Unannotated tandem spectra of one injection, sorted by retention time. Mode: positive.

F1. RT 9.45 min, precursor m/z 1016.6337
MZ=237.014 height=467
MZ=255.163 height=430
MZ=341.208 height=449
MZ=347.105 height=551
MZ=409.020 height=1000
MZ=410.247 height=617
MZ=451.252 height=439
MZ=482.306 height=430
MZ=521.326 height=813
MZ=626.475 height=477
MZ=953.558 height=458
MZ=955.585 height=785
MZ=971.560 height=458
MZ=1013.601 height=813

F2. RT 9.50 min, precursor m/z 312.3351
MZ=113.923 height=386
MZ=123.125 height=447
MZ=136.074 height=474
MZ=177.127 height=404
MZ=235.127 height=360
MZ=246.961 height=562
MZ=247.887 height=404
MZ=259.982 height=439
MZ=272.264 height=412
MZ=285.158 height=439
MZ=289.954 height=368
MZ=293.114 height=404
MZ=310.125 height=404
MZ=310.311 height=1000

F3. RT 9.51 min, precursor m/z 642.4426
MZ=159.116 height=500
MZ=198.146 height=441
MZ=281.136 height=471
MZ=283.235 height=422
MZ=283.265 height=422
MZ=321.163 height=500
MZ=512.224 height=578
MZ=513.297 height=510
MZ=584.449 height=471
MZ=613.364 height=510
MZ=639.410 height=873
MZ=639.927 height=510
MZ=640.414 height=1000
MZ=640.454 height=726

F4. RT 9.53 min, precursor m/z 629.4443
MZ=226.950 height=180
MZ=229.143 height=148
MZ=313.273 height=1000
MZ=314.274 height=221
MZ=373.186 height=239
MZ=374.190 height=166
MZ=467.377 height=513
MZ=468.376 height=123
MZ=611.407 height=375
MZ=612.413 height=213
MZ=626.636 height=106
MZ=627.316 height=106
MZ=627.420 height=115
MZ=629.437 height=407

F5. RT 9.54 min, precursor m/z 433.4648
MZ=184.886 height=506
MZ=185.886 height=565
MZ=214.976 height=541
MZ=236.148 height=518
MZ=305.078 height=541
MZ=309.207 height=529
MZ=313.315 height=529
MZ=326.842 height=576
MZ=364.381 height=518
MZ=369.223 height=482
MZ=389.361 height=518
MZ=393.231 height=518
MZ=415.255 height=671
MZ=430.387 height=1000

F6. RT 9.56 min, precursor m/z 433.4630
MZ=150.029 height=335
MZ=161.098 height=329
MZ=173.124 height=329
MZ=180.029 height=361
MZ=193.194 height=361
MZ=226.952 height=1000
MZ=250.186 height=290
MZ=293.059 height=361
MZ=293.295 height=961
MZ=363.374 height=922
MZ=365.386 height=394
MZ=371.256 height=310
MZ=430.336 height=316
MZ=430.758 height=355

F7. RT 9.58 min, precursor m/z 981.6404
MZ=131.085 height=180
MZ=163.110 height=221
MZ=219.078 height=180
MZ=235.066 height=188
MZ=538.304 height=165
MZ=547.327 height=165
MZ=566.309 height=195
MZ=657.562 height=173
MZ=659.354 height=382
MZ=685.380 height=375
MZ=700.360 height=254
MZ=775.374 height=188
MZ=780.320 height=162
MZ=979.600 height=1000

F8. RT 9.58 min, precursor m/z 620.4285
MZ=113.056 height=347
MZ=161.126 height=340
MZ=207.184 height=375
MZ=216.180 height=354
MZ=273.184 height=333
MZ=498.418 height=354
MZ=554.366 height=417
MZ=581.321 height=1000
MZ=601.215 height=354
MZ=602.602 height=347
MZ=617.397 height=597
MZ=617.513 height=583
MZ=618.402 height=340
MZ=618.513 height=354

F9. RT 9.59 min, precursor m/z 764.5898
MZ=236.146 height=593
MZ=277.216 height=371
MZ=309.235 height=299
MZ=313.270 height=1000
MZ=351.246 height=278
MZ=457.373 height=361
MZ=474.376 height=732
MZ=474.492 height=278
MZ=508.328 height=433
MZ=526.341 height=649
MZ=585.445 height=412
MZ=589.479 height=546
MZ=607.493 height=361
MZ=660.471 height=304

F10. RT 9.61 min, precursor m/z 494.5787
MZ=171.000 height=727
MZ=226.958 height=935
MZ=247.090 height=727
MZ=280.114 height=662
MZ=286.120 height=714
MZ=318.803 height=662
MZ=357.165 height=1000
MZ=366.154 height=675
MZ=405.240 height=701
MZ=413.737 height=714
MZ=424.217 height=688
MZ=431.700 height=662
MZ=464.822 height=727
MZ=492.549 height=883

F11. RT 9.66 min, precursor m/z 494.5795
MZ=226.951 height=372
MZ=242.280 height=241
MZ=288.927 height=293
MZ=296.097 height=323
MZ=313.287 height=282
MZ=351.145 height=459
MZ=362.926 height=248
MZ=366.142 height=1000
MZ=367.146 height=530
MZ=371.298 height=244
MZ=475.325 height=338
MZ=491.312 height=327
MZ=492.289 height=248
MZ=492.545 height=361

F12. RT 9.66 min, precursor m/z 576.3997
MZ=161.121 height=616
MZ=276.149 height=718
MZ=358.151 height=538
MZ=390.304 height=538
MZ=403.215 height=564
MZ=439.755 height=654
MZ=528.801 height=590
MZ=565.404 height=744
MZ=566.409 height=628
MZ=573.182 height=705
MZ=573.381 height=782
MZ=573.449 height=718
MZ=573.518 height=962
MZ=574.411 height=1000

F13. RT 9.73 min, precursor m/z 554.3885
MZ=103.076 height=921
MZ=183.059 height=863
MZ=215.049 height=863
MZ=216.918 height=902
MZ=232.125 height=1000
MZ=283.272 height=882
MZ=311.281 height=961
MZ=393.780 height=902
MZ=491.705 height=1000
MZ=508.874 height=921
MZ=509.548 height=882
MZ=526.278 height=941
MZ=543.894 height=980
MZ=551.886 height=882

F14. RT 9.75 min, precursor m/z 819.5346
MZ=239.235 height=81
MZ=257.174 height=305
MZ=313.273 height=987
MZ=314.276 height=150
MZ=401.217 height=381
MZ=402.222 height=162
MZ=495.403 height=1000
MZ=496.407 height=340
MZ=497.415 height=124
MZ=639.445 height=291
MZ=640.452 height=153
MZ=657.459 height=240
MZ=658.468 height=123
MZ=801.494 height=86

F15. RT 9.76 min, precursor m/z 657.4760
MZ=129.055 height=122
MZ=201.167 height=81
MZ=257.172 height=107
MZ=273.181 height=86
MZ=313.274 height=907
MZ=314.277 height=246
MZ=401.217 height=523
MZ=402.230 height=162
MZ=495.408 height=1000
MZ=496.409 height=284
MZ=593.298 height=133
MZ=639.442 height=284
MZ=640.450 height=196
MZ=655.391 height=233

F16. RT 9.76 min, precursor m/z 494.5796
MZ=137.133 height=770
MZ=165.081 height=500
MZ=168.848 height=533
MZ=183.043 height=533
MZ=202.972 height=467
MZ=257.113 height=549
MZ=288.930 height=467
MZ=301.104 height=500
MZ=310.119 height=566
MZ=347.680 height=500
MZ=353.202 height=836
MZ=438.244 height=1000
MZ=486.286 height=721
MZ=492.552 height=566

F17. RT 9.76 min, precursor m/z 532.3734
MZ=257.103 height=525
MZ=315.256 height=525
MZ=341.275 height=546
MZ=396.732 height=711
MZ=398.283 height=505
MZ=441.326 height=525
MZ=463.224 height=495
MZ=469.813 height=495
MZ=471.783 height=484
MZ=488.265 height=505
MZ=515.378 height=587
MZ=521.868 height=557
MZ=529.872 height=1000
MZ=530.368 height=598

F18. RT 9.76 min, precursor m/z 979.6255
MZ=327.281 height=161
MZ=363.091 height=156
MZ=364.101 height=153
MZ=503.217 height=151
MZ=647.294 height=164
MZ=661.369 height=161
MZ=732.372 height=175
MZ=733.373 height=175
MZ=775.430 height=296
MZ=817.544 height=148
MZ=974.614 height=395
MZ=975.614 height=1000
MZ=976.614 height=398
MZ=977.583 height=151

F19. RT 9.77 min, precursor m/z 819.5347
MZ=195.003 height=206
MZ=257.173 height=240
MZ=313.275 height=898
MZ=327.173 height=215
MZ=401.216 height=665
MZ=402.223 height=323
MZ=495.400 height=1000
MZ=496.409 height=367
MZ=639.444 height=348
MZ=640.442 height=408
MZ=657.470 height=252
MZ=815.503 height=231
MZ=817.542 height=244
MZ=819.532 height=248

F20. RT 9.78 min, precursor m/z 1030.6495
MZ=265.133 height=688
MZ=345.017 height=548
MZ=553.397 height=516
MZ=583.228 height=667
MZ=601.245 height=570
MZ=673.215 height=559
MZ=730.371 height=516
MZ=893.473 height=645
MZ=937.518 height=570
MZ=959.588 height=1000
MZ=960.604 height=817
MZ=984.627 height=613
MZ=1010.385 height=570
MZ=1013.613 height=634

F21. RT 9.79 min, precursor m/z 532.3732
MZ=155.090 height=722
MZ=166.092 height=797
MZ=176.143 height=671
MZ=329.243 height=620
MZ=335.188 height=620
MZ=344.126 height=658
MZ=419.237 height=633
MZ=438.242 height=620
MZ=438.750 height=709
MZ=458.409 height=633
MZ=494.299 height=785
MZ=529.887 height=1000
MZ=530.298 height=633
MZ=530.523 height=874

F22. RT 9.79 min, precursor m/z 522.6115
MZ=135.110 height=654
MZ=142.940 height=1000
MZ=150.056 height=693
MZ=182.032 height=573
MZ=185.103 height=600
MZ=212.134 height=747
MZ=280.989 height=587
MZ=320.102 height=573
MZ=419.282 height=800
MZ=439.276 height=587
MZ=447.207 height=720
MZ=487.286 height=640
MZ=519.352 height=654
MZ=520.316 height=627

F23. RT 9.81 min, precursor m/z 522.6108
MZ=127.072 height=483
MZ=166.049 height=505
MZ=191.075 height=615
MZ=223.129 height=637
MZ=245.119 height=571
MZ=379.159 height=505
MZ=439.759 height=659
MZ=446.164 height=637
MZ=457.344 height=494
MZ=489.324 height=593
MZ=502.358 height=517
MZ=519.331 height=604
MZ=520.505 height=626
MZ=520.576 height=1000

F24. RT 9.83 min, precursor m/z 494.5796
MZ=177.118 height=390
MZ=257.106 height=520
MZ=270.315 height=486
MZ=310.112 height=377
MZ=313.270 height=445
MZ=347.687 height=383
MZ=353.261 height=404
MZ=358.155 height=897
MZ=358.664 height=609
MZ=438.244 height=1000
MZ=438.739 height=377
MZ=461.730 height=397
MZ=487.759 height=438
MZ=492.553 height=774

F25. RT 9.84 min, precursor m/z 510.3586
MZ=209.096 height=136
MZ=223.099 height=128
MZ=232.131 height=167
MZ=257.294 height=144
MZ=390.811 height=131
MZ=428.814 height=144
MZ=438.758 height=141
MZ=465.328 height=218
MZ=507.299 height=154
MZ=507.329 height=190
MZ=507.802 height=221
MZ=508.334 height=136
MZ=508.484 height=177
MZ=508.583 height=1000

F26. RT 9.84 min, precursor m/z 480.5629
MZ=229.048 height=778
MZ=242.281 height=1000
MZ=284.329 height=635
MZ=300.244 height=920
MZ=411.357 height=714
MZ=413.329 height=667
MZ=422.266 height=714
MZ=441.268 height=667
MZ=449.221 height=698
MZ=464.231 height=936
MZ=477.352 height=746
MZ=477.489 height=667
MZ=478.159 height=651
MZ=478.374 height=682

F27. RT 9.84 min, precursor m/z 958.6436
MZ=139.116 height=173
MZ=187.150 height=185
MZ=232.946 height=219
MZ=344.935 height=179
MZ=345.019 height=252
MZ=558.404 height=237
MZ=659.354 height=210
MZ=660.384 height=219
MZ=702.396 height=201
MZ=893.467 height=176
MZ=954.589 height=1000
MZ=955.588 height=714
MZ=955.701 height=198
MZ=956.591 height=219

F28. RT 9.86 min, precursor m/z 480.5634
MZ=187.104 height=541
MZ=189.015 height=553
MZ=203.074 height=529
MZ=291.100 height=682
MZ=294.882 height=506
MZ=350.342 height=576
MZ=399.173 height=529
MZ=424.346 height=624
MZ=434.231 height=576
MZ=445.946 height=588
MZ=447.409 height=541
MZ=447.999 height=565
MZ=477.776 height=753
MZ=478.357 height=1000

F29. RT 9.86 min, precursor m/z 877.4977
MZ=125.935 height=372
MZ=174.034 height=512
MZ=325.225 height=364
MZ=339.189 height=364
MZ=379.140 height=364
MZ=456.370 height=380
MZ=467.547 height=395
MZ=583.250 height=1000
MZ=584.250 height=543
MZ=621.224 height=938
MZ=622.244 height=496
MZ=840.491 height=442
MZ=873.468 height=473
MZ=875.457 height=760

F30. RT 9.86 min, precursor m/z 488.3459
MZ=177.115 height=430
MZ=208.055 height=579
MZ=210.073 height=412
MZ=216.927 height=456
MZ=272.116 height=518
MZ=319.137 height=430
MZ=351.188 height=386
MZ=422.238 height=386
MZ=424.269 height=368
MZ=433.430 height=368
MZ=443.348 height=386
MZ=485.304 height=474
MZ=485.814 height=482
MZ=486.355 height=1000

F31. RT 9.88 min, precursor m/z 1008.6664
MZ=332.156 height=364
MZ=356.196 height=376
MZ=465.400 height=384
MZ=466.405 height=391
MZ=488.252 height=1000
MZ=489.251 height=581
MZ=516.242 height=911
MZ=517.251 height=613
MZ=585.304 height=349
MZ=631.311 height=872
MZ=632.313 height=368
MZ=980.638 height=547
MZ=981.644 height=679
MZ=982.647 height=345

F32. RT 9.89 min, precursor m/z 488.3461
MZ=133.103 height=647
MZ=157.017 height=482
MZ=216.918 height=682
MZ=288.918 height=471
MZ=351.192 height=506
MZ=358.777 height=506
MZ=414.231 height=576
MZ=468.408 height=494
MZ=476.754 height=671
MZ=477.836 height=624
MZ=485.292 height=894
MZ=485.787 height=541
MZ=486.296 height=1000
MZ=486.801 height=671

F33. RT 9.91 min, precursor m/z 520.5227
MZ=115.037 height=581
MZ=175.009 height=535
MZ=264.269 height=1000
MZ=270.313 height=535
MZ=312.735 height=639
MZ=319.102 height=523
MZ=377.657 height=535
MZ=410.175 height=581
MZ=418.264 height=546
MZ=449.732 height=779
MZ=483.793 height=558
MZ=504.502 height=570
MZ=518.376 height=802
MZ=518.841 height=535

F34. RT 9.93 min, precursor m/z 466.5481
MZ=109.100 height=338
MZ=135.055 height=362
MZ=219.090 height=319
MZ=265.960 height=344
MZ=329.040 height=356
MZ=330.917 height=319
MZ=366.662 height=425
MZ=385.346 height=325
MZ=424.486 height=331
MZ=425.118 height=338
MZ=427.363 height=412
MZ=463.280 height=1000
MZ=463.335 height=469
MZ=464.391 height=506

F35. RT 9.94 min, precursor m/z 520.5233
MZ=142.940 height=598
MZ=180.138 height=634
MZ=236.233 height=622
MZ=249.095 height=622
MZ=264.265 height=1000
MZ=265.267 height=671
MZ=282.275 height=622
MZ=339.131 height=537
MZ=378.230 height=549
MZ=437.268 height=549
MZ=458.315 height=525
MZ=483.282 height=549
MZ=489.347 height=732
MZ=517.319 height=744

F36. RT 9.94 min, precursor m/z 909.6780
MZ=177.082 height=894
MZ=215.151 height=773
MZ=282.286 height=712
MZ=283.025 height=712
MZ=306.076 height=712
MZ=313.101 height=818
MZ=323.204 height=803
MZ=430.909 height=803
MZ=456.230 height=803
MZ=474.350 height=712
MZ=566.899 height=1000
MZ=727.518 height=773
MZ=831.216 height=758
MZ=844.384 height=864

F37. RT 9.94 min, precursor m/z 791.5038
MZ=313.274 height=1000
MZ=314.275 height=451
MZ=373.184 height=429
MZ=467.375 height=387
MZ=468.374 height=506
MZ=474.376 height=172
MZ=611.412 height=375
MZ=612.429 height=190
MZ=629.430 height=354
MZ=701.492 height=170
MZ=772.559 height=190
MZ=788.561 height=346
MZ=789.512 height=287
MZ=789.569 height=340

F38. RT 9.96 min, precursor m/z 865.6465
MZ=286.979 height=813
MZ=387.033 height=508
MZ=471.122 height=539
MZ=473.739 height=516
MZ=540.334 height=469
MZ=583.246 height=1000
MZ=611.461 height=969
MZ=655.267 height=438
MZ=697.317 height=539
MZ=733.300 height=492
MZ=779.371 height=516
MZ=835.460 height=688
MZ=837.477 height=547
MZ=851.457 height=586

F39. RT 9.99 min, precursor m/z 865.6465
MZ=226.951 height=967
MZ=270.982 height=935
MZ=341.059 height=587
MZ=395.265 height=598
MZ=466.308 height=620
MZ=471.122 height=663
MZ=583.253 height=848
MZ=645.474 height=696
MZ=683.290 height=816
MZ=765.357 height=685
MZ=767.401 height=652
MZ=835.463 height=576
MZ=837.467 height=956
MZ=863.564 height=1000

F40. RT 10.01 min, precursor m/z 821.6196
MZ=142.938 height=658
MZ=166.085 height=683
MZ=198.971 height=962
MZ=216.921 height=722
MZ=217.035 height=646
MZ=501.400 height=683
MZ=563.471 height=633
MZ=598.447 height=608
MZ=645.396 height=633
MZ=806.597 height=950
MZ=818.527 height=633
MZ=818.634 height=1000
MZ=819.424 height=899
MZ=819.616 height=937

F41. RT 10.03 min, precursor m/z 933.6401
MZ=277.214 height=182
MZ=279.233 height=292
MZ=313.273 height=876
MZ=314.276 height=266
MZ=353.268 height=276
MZ=467.371 height=305
MZ=591.495 height=1000
MZ=592.501 height=370
MZ=607.484 height=161
MZ=609.510 height=357
MZ=610.518 height=179
MZ=753.552 height=245
MZ=754.559 height=153
MZ=891.452 height=174

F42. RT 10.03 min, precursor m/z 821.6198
MZ=215.151 height=222
MZ=313.272 height=248
MZ=362.932 height=297
MZ=474.386 height=229
MZ=495.401 height=214
MZ=608.386 height=248
MZ=802.622 height=323
MZ=817.472 height=222
MZ=817.528 height=301
MZ=817.674 height=365
MZ=818.575 height=1000
MZ=819.447 height=440
MZ=819.565 height=376
MZ=819.611 height=380

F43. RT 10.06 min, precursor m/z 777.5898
MZ=236.153 height=613
MZ=247.217 height=373
MZ=305.177 height=407
MZ=313.273 height=707
MZ=362.951 height=380
MZ=389.223 height=387
MZ=393.298 height=467
MZ=413.256 height=433
MZ=414.284 height=474
MZ=535.430 height=373
MZ=597.403 height=594
MZ=603.455 height=1000
MZ=604.456 height=627
MZ=659.589 height=393

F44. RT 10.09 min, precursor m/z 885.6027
MZ=226.950 height=25
MZ=301.142 height=24
MZ=413.264 height=371
MZ=414.269 height=116
MZ=494.558 height=96
MZ=495.299 height=1000
MZ=495.567 height=42
MZ=496.300 height=374
MZ=497.303 height=89
MZ=559.237 height=23
MZ=591.255 height=88
MZ=609.258 height=36
MZ=610.282 height=33
MZ=815.511 height=23

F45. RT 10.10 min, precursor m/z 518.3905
MZ=191.895 height=98
MZ=196.067 height=88
MZ=249.069 height=161
MZ=305.129 height=343
MZ=306.128 height=140
MZ=361.192 height=608
MZ=362.194 height=88
MZ=417.250 height=236
MZ=418.257 height=114
MZ=441.413 height=84
MZ=451.375 height=180
MZ=473.315 height=1000
MZ=474.320 height=304
MZ=485.278 height=85

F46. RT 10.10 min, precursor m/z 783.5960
MZ=121.097 height=125
MZ=158.965 height=177
MZ=317.262 height=118
MZ=391.320 height=151
MZ=393.295 height=1000
MZ=394.302 height=278
MZ=413.263 height=182
MZ=414.266 height=147
MZ=458.093 height=120
MZ=546.181 height=125
MZ=653.393 height=199
MZ=654.381 height=149
MZ=779.565 height=147
MZ=781.503 height=162

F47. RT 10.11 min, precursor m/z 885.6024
MZ=226.954 height=182
MZ=413.266 height=341
MZ=494.571 height=332
MZ=495.300 height=1000
MZ=495.568 height=164
MZ=496.305 height=266
MZ=497.308 height=96
MZ=531.248 height=106
MZ=532.245 height=95
MZ=549.248 height=99
MZ=591.258 height=108
MZ=592.259 height=143
MZ=870.558 height=99
MZ=883.576 height=96

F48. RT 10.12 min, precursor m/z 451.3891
MZ=167.069 height=162
MZ=182.897 height=154
MZ=184.889 height=162
MZ=227.209 height=162
MZ=301.140 height=165
MZ=315.175 height=154
MZ=337.849 height=143
MZ=413.267 height=1000
MZ=414.263 height=379
MZ=448.294 height=254
MZ=448.408 height=169
MZ=448.458 height=140
MZ=449.286 height=147
MZ=449.373 height=162

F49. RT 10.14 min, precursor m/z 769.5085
MZ=226.950 height=382
MZ=265.963 height=246
MZ=307.230 height=259
MZ=335.262 height=286
MZ=353.265 height=237
MZ=430.913 height=377
MZ=491.262 height=854
MZ=492.264 height=318
MZ=498.900 height=358
MZ=519.290 height=443
MZ=591.501 height=1000
MZ=749.575 height=305
MZ=766.584 height=333
MZ=767.582 height=358

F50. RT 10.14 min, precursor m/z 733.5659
MZ=146.108 height=1000
MZ=195.016 height=759
MZ=389.193 height=845
MZ=429.269 height=759
MZ=451.389 height=776
MZ=456.864 height=776
MZ=475.335 height=880
MZ=498.895 height=776
MZ=503.247 height=810
MZ=522.592 height=759
MZ=529.256 height=776
MZ=616.360 height=776
MZ=648.632 height=966
MZ=716.172 height=776

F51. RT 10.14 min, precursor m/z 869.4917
MZ=226.954 height=144
MZ=315.133 height=130
MZ=459.050 height=147
MZ=471.133 height=205
MZ=583.256 height=347
MZ=584.251 height=219
MZ=611.461 height=133
MZ=767.362 height=1000
MZ=768.377 height=275
MZ=769.368 height=207
MZ=837.478 height=291
MZ=838.496 height=193
MZ=851.443 height=205
MZ=867.457 height=147

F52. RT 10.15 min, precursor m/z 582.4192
MZ=107.087 height=563
MZ=109.100 height=650
MZ=153.134 height=662
MZ=155.098 height=563
MZ=214.160 height=638
MZ=259.056 height=600
MZ=429.355 height=675
MZ=550.336 height=687
MZ=550.896 height=675
MZ=563.439 height=613
MZ=567.442 height=1000
MZ=575.029 height=737
MZ=579.888 height=600
MZ=580.411 height=875

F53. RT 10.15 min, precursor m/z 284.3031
MZ=97.101 height=1000
MZ=106.031 height=633
MZ=111.046 height=582
MZ=135.972 height=557
MZ=148.975 height=519
MZ=149.109 height=671
MZ=172.018 height=531
MZ=191.078 height=595
MZ=227.023 height=531
MZ=248.261 height=645
MZ=253.950 height=746
MZ=266.286 height=671
MZ=267.281 height=658
MZ=282.272 height=506

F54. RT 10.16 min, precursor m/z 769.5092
MZ=226.952 height=520
MZ=236.149 height=359
MZ=279.223 height=333
MZ=313.275 height=379
MZ=314.278 height=535
MZ=353.269 height=349
MZ=491.259 height=874
MZ=519.290 height=626
MZ=566.899 height=384
MZ=591.496 height=1000
MZ=593.514 height=354
MZ=766.584 height=702
MZ=767.535 height=409
MZ=767.588 height=546

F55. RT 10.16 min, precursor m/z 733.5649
MZ=127.074 height=776
MZ=146.116 height=701
MZ=151.108 height=776
MZ=175.131 height=731
MZ=226.954 height=701
MZ=302.124 height=612
MZ=327.116 height=627
MZ=344.134 height=686
MZ=397.279 height=641
MZ=550.756 height=776
MZ=610.298 height=657
MZ=651.367 height=835
MZ=730.663 height=746
MZ=731.519 height=1000

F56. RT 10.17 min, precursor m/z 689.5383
MZ=141.131 height=380
MZ=161.096 height=389
MZ=207.095 height=372
MZ=234.923 height=405
MZ=413.309 height=438
MZ=436.307 height=430
MZ=437.146 height=1000
MZ=467.380 height=810
MZ=641.520 height=405
MZ=651.514 height=380
MZ=686.425 height=719
MZ=687.090 height=389
MZ=687.353 height=570
MZ=687.464 height=529

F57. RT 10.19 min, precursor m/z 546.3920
MZ=165.178 height=131
MZ=184.051 height=125
MZ=249.749 height=128
MZ=268.078 height=1000
MZ=269.080 height=196
MZ=274.749 height=128
MZ=300.245 height=125
MZ=481.278 height=139
MZ=499.317 height=139
MZ=514.304 height=168
MZ=516.323 height=185
MZ=522.296 height=136
MZ=526.480 height=122
MZ=543.394 height=142

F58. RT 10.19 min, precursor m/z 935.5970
MZ=153.124 height=257
MZ=251.235 height=252
MZ=279.232 height=280
MZ=313.274 height=732
MZ=314.273 height=175
MZ=345.023 height=212
MZ=353.273 height=354
MZ=591.500 height=1000
MZ=592.494 height=429
MZ=609.505 height=227
MZ=610.507 height=189
MZ=657.338 height=191
MZ=681.337 height=187
MZ=767.355 height=175

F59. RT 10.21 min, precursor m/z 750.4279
MZ=456.361 height=55
MZ=546.736 height=42
MZ=654.314 height=63
MZ=693.347 height=62
MZ=695.337 height=48
MZ=709.381 height=1000
MZ=710.384 height=349
MZ=711.379 height=513
MZ=712.384 height=202
MZ=713.380 height=41
MZ=713.413 height=40
MZ=733.589 height=88
MZ=746.843 height=39
MZ=747.854 height=58

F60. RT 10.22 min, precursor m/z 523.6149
MZ=161.050 height=540
MZ=161.131 height=517
MZ=184.890 height=720
MZ=188.069 height=540
MZ=220.058 height=573
MZ=222.137 height=585
MZ=227.037 height=585
MZ=264.265 height=528
MZ=272.192 height=686
MZ=307.900 height=686
MZ=318.878 height=629
MZ=380.338 height=585
MZ=506.367 height=506
MZ=520.578 height=1000

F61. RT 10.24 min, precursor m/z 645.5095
MZ=97.068 height=381
MZ=188.031 height=403
MZ=226.951 height=1000
MZ=291.109 height=590
MZ=304.157 height=403
MZ=319.222 height=410
MZ=389.306 height=410
MZ=402.229 height=388
MZ=508.317 height=388
MZ=510.860 height=388
MZ=608.366 height=410
MZ=643.360 height=626
MZ=643.438 height=705
MZ=643.519 height=374

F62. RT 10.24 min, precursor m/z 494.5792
MZ=155.068 height=436
MZ=221.130 height=427
MZ=223.093 height=402
MZ=226.947 height=1000
MZ=242.284 height=735
MZ=263.201 height=513
MZ=287.124 height=453
MZ=305.071 height=402
MZ=349.173 height=436
MZ=363.797 height=487
MZ=410.151 height=384
MZ=412.767 height=547
MZ=463.275 height=402
MZ=492.548 height=829

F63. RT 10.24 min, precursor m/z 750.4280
MZ=313.263 height=47
MZ=379.252 height=45
MZ=693.353 height=61
MZ=695.352 height=41
MZ=709.379 height=1000
MZ=710.144 height=40
MZ=710.382 height=468
MZ=711.378 height=438
MZ=711.520 height=49
MZ=712.381 height=292
MZ=713.381 height=54
MZ=734.518 height=44
MZ=746.854 height=58
MZ=747.843 height=77

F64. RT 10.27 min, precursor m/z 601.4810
MZ=146.120 height=834
MZ=186.087 height=963
MZ=202.099 height=871
MZ=224.058 height=1000
MZ=226.950 height=741
MZ=268.266 height=797
MZ=326.083 height=908
MZ=349.029 height=759
MZ=352.871 height=834
MZ=379.458 height=963
MZ=397.224 height=815
MZ=441.218 height=815
MZ=598.394 height=871
MZ=599.417 height=982

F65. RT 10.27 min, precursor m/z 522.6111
MZ=184.890 height=411
MZ=203.914 height=430
MZ=243.123 height=505
MZ=269.983 height=523
MZ=270.316 height=701
MZ=277.212 height=374
MZ=337.850 height=421
MZ=391.265 height=392
MZ=433.319 height=402
MZ=439.689 height=430
MZ=443.734 height=383
MZ=482.294 height=701
MZ=519.356 height=551
MZ=520.585 height=1000

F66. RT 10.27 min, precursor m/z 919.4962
MZ=226.948 height=243
MZ=256.972 height=213
MZ=313.274 height=313
MZ=318.900 height=217
MZ=329.315 height=261
MZ=447.907 height=243
MZ=477.268 height=222
MZ=481.551 height=348
MZ=583.254 height=274
MZ=741.366 height=248
MZ=791.361 height=291
MZ=851.459 height=243
MZ=852.450 height=235
MZ=917.471 height=1000

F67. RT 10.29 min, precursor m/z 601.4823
MZ=125.114 height=604
MZ=177.782 height=510
MZ=221.172 height=552
MZ=226.950 height=771
MZ=258.128 height=479
MZ=362.932 height=656
MZ=400.989 height=500
MZ=436.943 height=542
MZ=465.918 height=531
MZ=468.805 height=562
MZ=598.398 height=833
MZ=598.891 height=885
MZ=599.348 height=1000
MZ=599.411 height=583

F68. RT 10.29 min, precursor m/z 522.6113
MZ=142.938 height=771
MZ=182.887 height=581
MZ=184.891 height=1000
MZ=266.285 height=595
MZ=270.325 height=851
MZ=284.081 height=757
MZ=320.857 height=595
MZ=388.853 height=757
MZ=410.853 height=581
MZ=454.739 height=757
MZ=460.876 height=595
MZ=463.036 height=743
MZ=520.587 height=851
MZ=520.819 height=622

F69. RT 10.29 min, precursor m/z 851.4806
MZ=226.951 height=627
MZ=317.203 height=539
MZ=349.237 height=588
MZ=350.241 height=549
MZ=351.177 height=549
MZ=389.998 height=529
MZ=583.251 height=961
MZ=587.467 height=813
MZ=604.461 height=951
MZ=612.466 height=882
MZ=627.455 height=647
MZ=813.477 height=529
MZ=814.488 height=1000
MZ=837.465 height=598

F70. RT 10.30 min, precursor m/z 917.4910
MZ=158.966 height=570
MZ=215.119 height=886
MZ=226.952 height=1000
MZ=272.981 height=608
MZ=467.750 height=595
MZ=491.300 height=570
MZ=562.239 height=570
MZ=586.969 height=608
MZ=640.094 height=582
MZ=716.806 height=582
MZ=851.463 height=772
MZ=852.467 height=874
MZ=913.505 height=924
MZ=914.459 height=646

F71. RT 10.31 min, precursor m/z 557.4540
MZ=226.951 height=374
MZ=264.086 height=489
MZ=280.081 height=1000
MZ=282.095 height=511
MZ=326.795 height=263
MZ=339.875 height=279
MZ=357.072 height=305
MZ=422.888 height=263
MZ=446.997 height=279
MZ=467.736 height=290
MZ=553.884 height=279
MZ=554.612 height=258
MZ=554.879 height=311
MZ=555.368 height=411

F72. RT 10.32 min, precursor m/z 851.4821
MZ=226.950 height=862
MZ=271.988 height=379
MZ=330.992 height=366
MZ=583.251 height=1000
MZ=588.469 height=393
MZ=590.503 height=386
MZ=611.472 height=572
MZ=627.464 height=442
MZ=629.477 height=586
MZ=630.478 height=393
MZ=813.475 height=517
MZ=814.479 height=462
MZ=837.489 height=690
MZ=849.447 height=614

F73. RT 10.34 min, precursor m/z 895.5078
MZ=270.985 height=450
MZ=329.023 height=464
MZ=401.053 height=479
MZ=583.251 height=1000
MZ=629.479 height=404
MZ=635.466 height=450
MZ=655.275 height=425
MZ=669.292 height=407
MZ=755.355 height=425
MZ=795.396 height=354
MZ=807.387 height=832
MZ=808.395 height=561
MZ=878.471 height=407
MZ=893.467 height=546

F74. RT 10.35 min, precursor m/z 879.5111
MZ=200.954 height=393
MZ=217.113 height=350
MZ=226.954 height=387
MZ=353.268 height=399
MZ=481.546 height=393
MZ=494.568 height=399
MZ=551.162 height=295
MZ=583.252 height=571
MZ=598.846 height=325
MZ=623.245 height=344
MZ=647.501 height=301
MZ=875.453 height=362
MZ=876.469 height=374
MZ=877.463 height=1000

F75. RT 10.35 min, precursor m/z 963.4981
MZ=159.066 height=113
MZ=232.948 height=260
MZ=337.279 height=115
MZ=346.028 height=131
MZ=385.001 height=146
MZ=627.447 height=117
MZ=683.364 height=150
MZ=684.366 height=129
MZ=779.401 height=143
MZ=792.358 height=119
MZ=877.476 height=115
MZ=917.463 height=318
MZ=918.459 height=187
MZ=961.587 height=1000

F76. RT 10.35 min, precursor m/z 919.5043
MZ=226.953 height=662
MZ=271.011 height=351
MZ=456.336 height=344
MZ=477.198 height=311
MZ=483.015 height=338
MZ=565.959 height=318
MZ=583.251 height=1000
MZ=651.839 height=311
MZ=655.266 height=550
MZ=791.451 height=371
MZ=816.768 height=318
MZ=851.461 height=391
MZ=853.456 height=371
MZ=917.494 height=563

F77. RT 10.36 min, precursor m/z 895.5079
MZ=226.949 height=325
MZ=270.983 height=700
MZ=583.251 height=521
MZ=629.477 height=242
MZ=669.289 height=263
MZ=755.357 height=304
MZ=766.392 height=413
MZ=795.381 height=423
MZ=807.392 height=615
MZ=808.396 height=381
MZ=822.459 height=231
MZ=877.466 height=1000
MZ=878.471 height=317
MZ=893.466 height=736

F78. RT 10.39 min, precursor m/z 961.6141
MZ=339.193 height=322
MZ=345.020 height=412
MZ=346.027 height=224
MZ=385.027 height=214
MZ=602.261 height=221
MZ=639.234 height=294
MZ=681.344 height=246
MZ=683.351 height=540
MZ=685.343 height=204
MZ=757.571 height=216
MZ=917.466 height=1000
MZ=918.468 height=787
MZ=919.457 height=219
MZ=957.602 height=312

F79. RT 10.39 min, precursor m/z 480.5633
MZ=115.073 height=699
MZ=145.051 height=587
MZ=155.177 height=587
MZ=163.153 height=635
MZ=225.038 height=572
MZ=242.286 height=841
MZ=338.167 height=1000
MZ=379.246 height=794
MZ=400.215 height=619
MZ=437.246 height=715
MZ=439.075 height=619
MZ=442.333 height=587
MZ=477.466 height=651
MZ=478.297 height=857

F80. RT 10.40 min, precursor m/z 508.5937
MZ=170.050 height=419
MZ=180.876 height=419
MZ=191.039 height=491
MZ=226.952 height=678
MZ=228.091 height=428
MZ=230.104 height=634
MZ=278.117 height=535
MZ=283.329 height=419
MZ=321.238 height=428
MZ=412.253 height=580
MZ=462.795 height=411
MZ=463.380 height=1000
MZ=506.427 height=491
MZ=506.568 height=866

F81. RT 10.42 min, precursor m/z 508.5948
MZ=139.072 height=764
MZ=230.113 height=695
MZ=240.276 height=764
MZ=271.312 height=667
MZ=272.807 height=722
MZ=306.892 height=625
MZ=352.188 height=695
MZ=375.297 height=653
MZ=431.278 height=847
MZ=438.291 height=875
MZ=455.817 height=667
MZ=464.231 height=778
MZ=505.347 height=1000
MZ=506.237 height=833

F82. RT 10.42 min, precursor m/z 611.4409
MZ=122.094 height=739
MZ=125.130 height=739
MZ=158.961 height=797
MZ=203.184 height=739
MZ=270.978 height=797
MZ=298.254 height=783
MZ=308.197 height=754
MZ=332.127 height=725
MZ=365.192 height=725
MZ=384.319 height=710
MZ=600.435 height=855
MZ=608.457 height=739
MZ=608.940 height=783
MZ=609.362 height=1000

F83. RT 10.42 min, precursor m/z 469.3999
MZ=130.071 height=268
MZ=193.072 height=345
MZ=199.800 height=394
MZ=228.949 height=261
MZ=242.288 height=253
MZ=265.959 height=352
MZ=392.994 height=366
MZ=466.266 height=303
MZ=466.534 height=894
MZ=466.760 height=282
MZ=467.252 height=303
MZ=467.299 height=324
MZ=467.533 height=1000
MZ=467.775 height=289

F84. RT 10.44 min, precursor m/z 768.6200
MZ=226.951 height=412
MZ=236.151 height=559
MZ=467.365 height=181
MZ=474.378 height=796
MZ=475.380 height=233
MZ=498.900 height=220
MZ=508.334 height=177
MZ=734.595 height=929
MZ=735.590 height=576
MZ=750.586 height=1000
MZ=751.591 height=773
MZ=752.583 height=202
MZ=765.549 height=813
MZ=766.551 height=534

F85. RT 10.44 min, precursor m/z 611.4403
MZ=122.096 height=786
MZ=145.100 height=928
MZ=201.076 height=821
MZ=214.151 height=750
MZ=227.125 height=750
MZ=264.275 height=786
MZ=320.861 height=786
MZ=362.936 height=821
MZ=390.265 height=857
MZ=509.330 height=910
MZ=541.292 height=821
MZ=591.041 height=857
MZ=608.496 height=768
MZ=609.086 height=1000

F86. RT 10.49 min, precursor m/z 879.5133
MZ=313.273 height=184
MZ=329.030 height=203
MZ=341.193 height=197
MZ=581.753 height=213
MZ=583.254 height=675
MZ=584.254 height=213
MZ=623.239 height=341
MZ=649.548 height=210
MZ=757.517 height=184
MZ=810.534 height=190
MZ=861.475 height=210
MZ=875.701 height=197
MZ=876.481 height=197
MZ=877.466 height=1000

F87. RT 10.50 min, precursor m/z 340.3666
MZ=76.022 height=879
MZ=130.116 height=603
MZ=247.890 height=758
MZ=270.281 height=672
MZ=276.302 height=983
MZ=332.040 height=690
MZ=338.076 height=1000

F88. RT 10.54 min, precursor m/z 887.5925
MZ=109.092 height=153
MZ=226.948 height=374
MZ=362.927 height=175
MZ=480.558 height=160
MZ=591.259 height=807
MZ=592.263 height=213
MZ=609.267 height=283
MZ=631.322 height=233
MZ=820.494 height=150
MZ=869.547 height=175
MZ=873.487 height=163
MZ=883.505 height=283
MZ=885.471 height=150
MZ=885.558 height=1000

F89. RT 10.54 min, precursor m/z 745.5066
MZ=175.112 height=67
MZ=226.950 height=146
MZ=467.126 height=69
MZ=491.264 height=129
MZ=492.265 height=95
MZ=495.279 height=83
MZ=496.293 height=74
MZ=567.347 height=71
MZ=693.336 height=83
MZ=709.378 height=1000
MZ=710.381 height=77
MZ=742.614 height=83
MZ=743.411 height=74
MZ=743.489 height=86

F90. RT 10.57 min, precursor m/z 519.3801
MZ=158.965 height=358
MZ=160.997 height=358
MZ=184.891 height=343
MZ=228.034 height=314
MZ=238.072 height=351
MZ=241.068 height=1000
MZ=242.069 height=336
MZ=243.067 height=366
MZ=249.139 height=403
MZ=317.203 height=336
MZ=441.293 height=858
MZ=442.310 height=582
MZ=485.792 height=328
MZ=517.366 height=522

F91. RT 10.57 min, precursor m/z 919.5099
MZ=155.115 height=687
MZ=242.927 height=1000
MZ=243.933 height=602
MZ=286.996 height=602
MZ=354.246 height=663
MZ=362.925 height=915
MZ=363.145 height=626
MZ=430.909 height=602
MZ=543.145 height=807
MZ=583.253 height=626
MZ=749.399 height=638
MZ=789.388 height=795
MZ=789.989 height=807
MZ=901.497 height=771

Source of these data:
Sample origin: Cyanobacteria
Instrument: maXis
Preparation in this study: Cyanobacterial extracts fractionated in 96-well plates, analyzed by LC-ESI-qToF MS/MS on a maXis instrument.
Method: LC-ESI-qToF MS/MS, maXis
Project: Cyanobacteria
